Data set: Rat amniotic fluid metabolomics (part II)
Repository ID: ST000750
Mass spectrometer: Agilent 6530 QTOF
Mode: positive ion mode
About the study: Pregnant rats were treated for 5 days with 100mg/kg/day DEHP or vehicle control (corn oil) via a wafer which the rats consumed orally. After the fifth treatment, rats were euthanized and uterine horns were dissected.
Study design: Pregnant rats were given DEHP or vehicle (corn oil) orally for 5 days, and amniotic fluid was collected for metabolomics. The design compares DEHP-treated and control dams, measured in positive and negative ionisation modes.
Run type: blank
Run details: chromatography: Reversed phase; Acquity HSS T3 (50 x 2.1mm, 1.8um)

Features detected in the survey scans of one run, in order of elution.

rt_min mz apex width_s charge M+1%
22.03 189.620 9.7e3 3 - -
22.03 299.258 8.9e3 3 - -
22.03 439.318 7.9e3 3 - -
22.03 459.321 7.9e3 2 - -
22.03 311.157 7.7e3 2 - -
22.03 326.144 5.6e3 3 - -
22.03 168.984 5.4e3 260 - -
22.03 433.280 5.4e3 3 1 35
22.03 489.322 5.0e3 5 - -
22.03 335.250 4.6e3 4 - -
22.03 375.248 4.5e3 9 - -
22.03 461.318 3.9e3 4 - -
22.03 415.296 3.9e3 4 - -
22.04 468.390 2.5e4 4 1 26
22.04 579.341 1.0e4 3 - -
22.04 375.253 5.1e3 4 - -
22.05 451.363 2.3e4 5 1 30
22.05 512.416 1.6e4 4 - -
22.05 428.772 1.1e4 2 - -
22.05 372.527 1.1e4 2 - -
22.05 594.267 4.7e3 2 - -
22.06 604.292 2.4e4 3 1 34
22.06 550.303 2.1e4 3 - -
22.06 104.107 2.0e4 3 - -
22.06 289.633 1.8e4 4 - -
22.06 623.439 1.6e4 2 1 33
22.06 287.634 1.2e4 4 - -
22.06 558.296 1.0e4 4 - -
22.06 559.297 8.0e3 4 - -
22.06 504.824 7.4e3 2 - -
22.06 287.132 7.3e3 3 - -
22.06 271.658 6.7e3 4 2 38
22.06 832.969 6.7e3 4 2 77
22.06 547.801 6.2e3 3 - -
22.06 533.345 4.6e3 3 - -
22.06 290.632 4.3e3 5 - -
22.07 807.965 1.6e4 3 2 85
22.07 802.482 1.1e4 3 2 62
22.07 818.960 3.7e3 4 2 78
22.08 819.963 7.6e3 4 2 97
